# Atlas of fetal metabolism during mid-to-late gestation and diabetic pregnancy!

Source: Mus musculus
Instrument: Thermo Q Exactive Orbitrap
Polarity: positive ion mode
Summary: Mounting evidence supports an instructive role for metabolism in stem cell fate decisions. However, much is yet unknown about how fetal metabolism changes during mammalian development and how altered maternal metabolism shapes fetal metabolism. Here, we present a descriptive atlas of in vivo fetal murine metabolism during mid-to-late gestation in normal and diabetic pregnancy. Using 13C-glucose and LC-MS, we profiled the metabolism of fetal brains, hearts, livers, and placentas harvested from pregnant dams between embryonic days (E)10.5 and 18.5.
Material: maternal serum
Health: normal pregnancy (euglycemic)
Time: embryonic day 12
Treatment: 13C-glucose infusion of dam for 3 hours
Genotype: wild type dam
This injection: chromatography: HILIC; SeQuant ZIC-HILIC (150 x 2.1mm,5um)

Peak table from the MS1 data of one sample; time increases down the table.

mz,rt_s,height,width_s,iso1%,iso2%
236.1119,703,4.7e3,18,-,-
219.9825,703,4.5e3,18,-,-
325.1592,707,9.7e3,18,-,-
246.9212,707,5.9e3,21,-,-
284.1958,710,5.7e4,28,16,-
216.1702,710,7.8e3,18,-,-
231.0684,714,4.1e4,17,-,-
137.0706,717,3.4e5,24,9,-
257.1521,717,1.4e5,28,11,-
84.0809,717,7.2e4,14,-,-
289.0524,717,5.3e4,34,-,-
388.1882,717,2.2e4,56,-,-
260.1707,717,1.8e4,17,-,-
311.0342,717,1.8e4,34,-,-
413.0703,717,1.7e4,24,-,-
428.2739,717,1.4e4,21,-,-
147.0633,721,2.3e5,10,10,-
246.1803,721,8.0e4,21,-,-
267.0706,721,7.0e4,31,-,-
173.1088,721,3.3e4,31,-,-
402.1630,721,2.7e4,31,-,-
204.1337,721,2.4e4,17,-,-
345.0474,721,2.3e4,31,-,-
469.0137,721,2.1e4,34,-,-
169.1524,721,1.9e4,24,-,-
457.1393,721,1.6e4,24,-,-
383.1019,721,1.2e4,24,-,-
305.0263,721,1.1e4,24,-,-
385.0274,721,9.5e3,27,-,-
185.0681,724,2.1e5,24,-,-
147.1202,724,1.2e5,20,-,-
359.1626,724,9.7e4,24,16,-
147.0982,724,6.8e4,20,-,-
435.1576,724,3.7e4,24,-,-
413.1628,724,3.7e4,24,-,-
361.1202,724,3.4e4,24,31,-
130.1018,724,3.3e4,20,-,-
483.2860,724,2.9e4,17,-,-
130.1253,724,2.5e4,17,-,-
317.2170,724,2.5e4,27,-,-
212.1031,724,2.5e4,261,-,-
380.1807,724,2.3e4,24,-,-
375.1364,724,1.8e4,20,-,-
493.1781,724,1.7e4,13,-,-
273.0674,724,1.6e4,24,-,-
477.1487,724,1.5e4,24,-,-
452.3200,724,1.4e4,138,-,-
331.1726,724,1.3e4,31,-,-
150.0756,724,1.2e4,41,-,-
431.0101,724,1.1e4,31,-,-
392.2859,724,8.7e3,80,-,-
148.1095,727,3.5e5,20,5,-
191.1020,727,2.8e5,20,8,-
337.1807,727,2.3e5,20,16,-
84.0811,727,1.7e5,17,-,-
129.1020,727,1.5e5,20,-,-
207.0499,727,5.9e4,31,-,-
475.1676,727,4.7e4,20,-,-
447.0318,727,2.9e4,27,-,-
340.1886,727,2.8e4,24,-,-
413.1752,727,2.5e4,20,-,-
463.2795,727,2.4e4,13,-,-
527.2496,727,2.4e4,17,-,-
112.0757,727,2.3e4,27,-,-
169.0701,727,2.3e4,20,-,-
505.2675,727,2.1e4,17,-,-
151.0961,727,2.0e4,385,-,-
225.0894,727,1.9e4,27,-,-
555.1333,727,1.7e4,13,-,-
187.0662,727,1.6e4,17,-,-
351.0442,727,1.5e4,27,-,-
74.0236,727,1.5e4,17,-,-
170.0909,727,1.5e4,20,-,-
391.1837,727,1.5e4,17,-,-
525.0090,727,1.4e4,24,-,-
131.0831,727,1.4e4,17,-,-
515.1599,727,1.3e4,13,-,-
439.2018,727,1.3e4,17,-,-
397.1904,727,1.2e4,13,-,-
353.1545,727,1.1e4,17,-,-
615.1185,727,1.1e4,17,-,-
173.0805,727,1.1e4,271,-,-
142.1223,727,8.6e3,59,-,-
147.0877,731,1.6e5,17,-,-
147.1247,731,1.2e5,17,-,-
174.1233,731,4.7e4,20,-,-
369.0548,731,4.1e4,31,-,-
152.1277,731,3.5e4,388,-,-
207.0914,731,2.6e4,27,-,-
169.1177,731,2.2e4,24,-,-
285.0681,731,1.5e4,34,-,-
511.1525,731,1.1e4,17,-,-
136.0615,731,9.8e3,124,-,-
147.0915,734,2.6e5,24,15,-
347.0729,734,1.8e4,31,-,-
416.0264,734,1.2e4,38,-,-
296.2572,734,1.2e4,223,-,-
212.1157,734,1.0e4,17,-,-
363.0451,738,2.3e4,38,-,-
175.0541,748,4.1e4,20,-,-
176.9610,748,1.3e4,188,-,-
70.0649,751,3.7e4,10,-,-
212.0101,751,2.2e4,44,-,-
156.1015,751,1.1e4,250,-,-
315.0661,751,1.0e4,61,-,-
248.1691,751,9.3e3,244,-,-
175.1802,754,2.8e5,17,9,-
175.0563,754,2.8e5,23,9,-
175.1101,754,2.4e5,17,-,-
175.1082,754,9.1e4,23,-,-
175.1509,754,8.3e4,13,-,-
212.0621,754,3.4e4,75,-,-
179.0899,754,2.4e4,20,-,-
231.1156,754,1.6e4,381,-,-
198.0966,754,1.6e4,68,-,-
168.1226,754,1.6e4,327,-,-
190.0493,754,1.3e4,355,-,-
343.2050,754,1.2e4,13,-,-
74.0235,754,1.0e4,17,-,-
163.0531,754,1.0e4,177,-,-
186.1119,754,8.3e3,247,-,-
191.1100,754,8.0e3,223,-,-
386.2052,758,2.1e5,20,14,-
219.0821,758,2.0e5,20,9,-
349.2291,758,1.8e5,13,18,-
371.2111,758,1.3e5,13,16,-
158.0919,758,1.2e5,23,10,-
219.1080,758,1.0e5,20,-,-
213.0741,758,6.7e4,20,-,-
178.1284,758,6.0e4,23,-,-
295.0766,758,5.4e4,20,-,-
393.1929,758,3.7e4,17,-,-
235.0557,758,3.1e4,20,-,-
130.0972,758,3.0e4,23,-,-
201.1153,758,2.5e4,20,-,-
317.0583,758,2.5e4,20,-,-
475.0373,758,2.4e4,17,-,-
253.0953,758,2.4e4,27,-,-
744.6285,758,2.2e4,23,-,-
259.0745,758,1.9e4,20,-,-
223.0957,758,1.7e4,247,-,-
235.0973,758,1.6e4,17,-,-
391.0510,758,1.6e4,20,-,-
215.1634,758,1.6e4,378,-,-
87.0787,758,1.3e4,13,-,-
313.0740,758,1.2e4,17,-,-
244.1897,758,1.2e4,240,-,-
193.1330,758,1.1e4,300,-,-
180.0737,758,1.1e4,13,-,-
166.0859,758,9.6e3,244,-,-
198.1485,758,9.5e3,142,-,-
401.2462,758,9.0e3,244,-,-
257.1679,758,8.6e3,237,-,-
175.0579,761,2.8e5,17,9,-
175.1776,761,1.0e5,17,-,-
179.0631,761,2.4e4,391,-,-
408.1873,761,2.1e4,17,-,-
205.0854,761,2.0e4,381,-,-
177.1116,761,1.5e4,306,-,-
101.0711,761,9.4e3,240,-,-
200.1831,761,8.7e3,244,-,-
185.1167,761,8.1e3,244,-,-
238.1791,761,8.0e3,227,-,-
175.1444,764,2.3e5,27,11,-
175.0952,764,1.3e5,17,-,-
897.8307,764,1.1e5,17,94,-
175.1355,764,4.6e4,13,-,-
889.3164,764,4.2e4,17,82,-
176.0915,764,1.7e4,240,-,-
227.2111,764,1.6e4,371,-,-
432.2362,764,1.0e4,251,-,-
136.0212,768,5.6e4,283,-,-
212.1288,768,3.4e4,68,-,-
900.3051,768,2.4e4,27,93,-
280.1613,768,1.2e4,247,-,-
243.1366,768,1.1e4,20,-,-
184.1328,768,9.4e3,254,-,-
682.0830,768,7.7e3,24,-,-
336.9137,775,1.7e4,17,-,-
295.9720,775,1.0e4,91,-,-
288.9472,775,9.2e3,77,-,-
390.9626,775,7.7e3,98,-,-
280.9341,775,7.7e3,56,-,-
146.1172,775,6.8e3,210,-,-
353.0254,775,6.4e3,130,-,-
189.1238,778,3.4e4,20,-,-
189.1039,778,3.3e4,24,-,-
189.1607,778,3.0e4,13,-,-
257.1485,778,1.4e4,111,-,-
189.1213,778,1.2e4,20,-,-
207.1237,778,6.5e3,186,-,-
184.9656,778,6.1e3,35,-,-
189.0648,782,6.1e4,17,-,-
189.2016,782,2.8e4,21,-,-
396.9146,782,2.5e4,150,-,-
233.0978,782,2.3e4,17,-,-
189.1467,782,1.2e4,47,-,-
309.0928,782,1.2e4,25,-,-
172.1074,782,1.0e4,14,-,-
157.0967,782,7.8e3,214,-,-
153.0905,782,7.6e3,210,-,-
163.0748,782,5.8e3,200,-,-
205.1179,782,5.1e3,53,-,-
211.1160,785,7.7e4,24,-,-
190.1313,785,7.6e4,21,-,-
144.1127,785,3.6e4,21,-,-
400.2216,785,1.9e4,24,-,-
244.9320,785,1.8e4,139,-,-
146.9800,785,1.7e4,310,-,-
233.1235,785,1.2e4,14,-,-
302.9159,785,8.8e3,88,-,-
262.9429,785,6.5e3,67,-,-
391.9591,788,2.7e4,125,20,-
318.9375,788,2.1e4,163,-,-
189.1694,788,1.3e4,17,-,-
167.1062,788,7.9e3,247,-,-
198.1119,788,6.5e3,200,-,-
313.9821,792,2.4e4,136,-,-
380.8930,792,9.0e3,66,-,-
402.8738,792,8.7e3,105,-,-
246.9213,792,8.1e3,130,-,-
434.0370,792,8.0e3,126,-,-
169.0855,792,6.2e3,99,-,-
281.2656,792,4.5e3,46,-,-
150.0263,792,4.5e3,46,-,-
246.1327,795,9.7e3,244,-,-
171.1722,795,6.6e3,28,-,-
416.0264,795,6.1e3,52,-,-
444.8922,795,5.2e3,14,-,-
212.1370,799,1.2e4,123,-,-
165.1131,799,6.2e3,176,-,-
112.0757,799,4.4e3,28,-,-
322.9090,802,2.5e4,140,-,-
320.9263,802,8.1e3,56,-,-
330.0718,802,6.2e3,67,-,-
344.8909,802,6.2e3,85,-,-
180.1014,802,6.2e3,207,-,-
200.1640,802,4.9e3,32,-,-
215.0155,806,7.8e4,116,21,12
300.9275,806,9.6e3,88,-,-
321.9126,806,7.0e3,120,-,-
110.0601,806,4.7e3,35,-,-
198.9428,809,1.3e4,175,-,-
400.8862,813,2.5e4,164,24,-
212.0532,813,1.2e4,99,-,-
324.8977,813,8.2e3,116,-,-
395.9182,813,7.0e3,56,-,-
123.1167,813,6.6e3,214,-,-
274.1751,813,4.8e3,28,-,-
230.9896,817,1.0e4,92,-,-
235.0918,817,5.8e3,50,-,-
147.1013,817,4.8e3,35,-,-
105.0741,820,2.1e4,243,-,-
212.1161,820,1.2e4,21,-,-
148.0600,820,1.1e4,210,-,-
399.8895,820,6.8e3,127,-,-
331.0010,820,4.8e3,39,-,-
215.1570,820,4.5e3,28,-,-
342.2008,824,9.8e3,131,-,-
162.1120,824,7.1e3,200,-,-
202.1066,824,5.8e3,197,-,-
262.8873,827,1.2e5,25,-,-
279.9138,827,7.1e4,25,-,-
284.8691,827,6.4e4,25,-,-
434.8904,827,4.9e4,21,-,-
212.1751,827,3.6e4,53,-,-
439.8461,827,1.8e4,18,-,-
306.8510,827,1.8e4,21,-,-
325.8954,827,1.7e4,21,-,-
136.0424,827,1.3e4,150,-,-
300.8430,827,1.3e4,21,-,-
278.8610,827,1.1e4,21,-,-
469.0191,827,1.1e4,18,-,-
495.8470,827,8.0e3,14,-,-
251.0688,827,5.7e3,50,-,-
104.0989,827,5.5e3,35,-,-
118.1202,827,5.2e3,32,-,-
315.0786,831,3.2e5,88,11,2
274.9583,831,1.1e5,25,-,-
144.9818,831,3.5e4,320,-,-
417.8638,831,2.3e4,18,-,-
294.1003,831,1.0e4,32,-,-
212.0774,831,8.7e3,165,-,-
171.0532,831,6.0e3,113,-,-
188.0914,831,5.2e3,39,-,-
242.1572,831,5.0e3,18,-,-
226.1068,831,4.8e3,32,-,-
270.1801,831,4.7e3,57,-,-
354.2835,831,4.2e3,35,-,-
212.0128,838,4.1e4,81,-,-
172.1691,838,6.4e3,119,-,-
166.0971,838,5.5e3,85,-,-
337.8978,841,2.2e5,21,-,-
354.9243,841,1.6e5,21,-,-
342.8532,841,6.8e4,21,-,-
359.8797,841,6.6e4,21,-,-
364.8350,841,5.7e4,21,-,-
212.1315,841,1.7e4,18,-,-
380.8091,841,9.9e3,14,-,-
104.0427,841,7.0e3,165,-,-
244.1169,841,6.8e3,203,-,-
314.1698,841,5.7e3,21,-,-
193.1430,841,5.0e3,106,-,-
213.0978,845,3.4e5,271,10,-
194.1170,845,6.3e4,320,-,-
212.0595,845,4.0e4,39,-,-
386.8168,845,2.0e4,21,-,-
158.0960,845,8.8e3,210,-,-
139.0498,845,8.4e3,214,-,-
157.0855,845,6.8e3,200,-,-
171.0886,845,6.6e3,49,-,-
177.0859,845,5.9e3,64,-,-
226.0969,845,5.9e3,32,-,-
104.0593,845,5.6e3,64,-,-
84.0448,845,4.7e3,91,-,-
115.0866,845,4.5e3,25,-,-
187.1326,845,4.4e3,50,-,-
382.1989,848,6.4e3,81,-,-
187.0960,848,5.2e3,88,-,-
212.1282,852,4.0e4,151,-,-
212.1110,852,7.4e3,130,-,-
262.1428,852,6.4e3,190,-,-
250.1794,852,5.3e3,57,-,-
315.1571,855,2.8e4,178,-,-
161.1281,855,5.6e3,81,-,-
150.0263,855,5.2e3,25,-,-
714.4206,855,4.9e3,28,-,-
262.9061,855,4.8e3,49,-,-
240.9243,855,4.6e3,32,-,-
212.0735,859,1.3e4,32,-,-
332.0531,859,8.5e3,165,-,-
395.9180,859,5.5e3,35,-,-
216.1225,859,5.4e3,144,-,-
416.0263,859,5.1e3,25,-,-
158.9216,862,1.3e4,182,-,-
212.1182,862,7.9e3,49,-,-
257.1517,866,1.6e4,67,-,-
99.0555,866,4.5e3,60,-,-
220.9246,870,2.9e4,196,-,-
212.1050,870,2.7e4,247,-,-
274.1751,870,7.5e3,88,-,-
149.0594,870,5.4e3,88,-,-
288.1947,870,5.1e3,18,-,-
181.1218,870,5.0e3,63,-,-
258.9791,870,4.3e3,46,-,-
117.0910,873,4.8e3,88,-,-
212.1080,877,1.3e4,207,-,-
277.0938,877,1.1e4,152,-,-
354.0346,877,9.0e3,200,-,-
200.1276,877,6.0e3,207,-,-
118.1002,877,5.9e3,190,-,-
160.1076,877,5.4e3,81,-,-
212.0862,884,3.2e4,204,-,-
427.9306,884,7.2e3,123,-,-
198.1230,884,4.4e3,32,-,-
212.0100,888,2.9e4,32,-,-
352.9701,888,8.8e3,130,-,-
331.9430,888,8.0e3,123,-,-
117.1386,888,6.2e3,197,-,-
377.9237,888,5.8e3,91,-,-
309.1644,891,6.2e3,67,-,-
225.1225,891,5.8e3,42,-,-
367.9099,891,5.5e3,77,-,-
279.0923,891,4.5e3,35,-,-
261.1200,894,3.9e4,245,-,-
275.9423,894,6.7e3,105,-,-
355.9434,894,6.5e3,113,-,-
313.9326,894,6.4e3,77,-,-
253.9663,894,4.8e3,59,-,-
379.8985,894,4.7e3,74,-,-
187.1324,894,4.7e3,60,-,-
352.9196,898,6.7e3,109,-,-
177.0856,898,4.9e3,95,-,-
122.0963,898,4.7e3,52,-,-
212.0904,901,6.7e4,63,-,-
212.1756,901,3.6e4,49,-,-
370.9806,901,2.4e4,116,-,-
164.0914,901,1.9e4,268,-,-
545.9966,901,1.2e4,105,-,-
275.9771,901,9.2e3,140,-,-
218.9355,901,8.2e3,186,-,-
115.0754,901,7.7e3,210,-,-
334.9597,901,6.0e3,88,-,-
335.9437,901,5.1e3,60,-,-
104.0991,901,5.0e3,53,-,-
471.8818,901,4.8e3,21,-,-
236.8983,901,4.4e3,32,-,-
346.9807,905,4.4e4,112,15,11
250.9933,905,4.1e4,119,-,-
212.0622,905,3.5e4,81,-,-
212.0838,905,3.2e4,250,-,-
373.9436,905,2.0e4,106,-,-
195.0873,905,1.7e4,247,-,-
277.9565,905,1.6e4,112,-,-
221.0163,905,1.2e4,148,-,-
280.9826,905,9.6e3,151,-,-
308.9985,905,8.6e3,91,-,-
173.1280,905,8.3e3,204,-,-
195.9766,905,6.4e3,112,-,-
298.9584,905,5.7e3,102,-,-
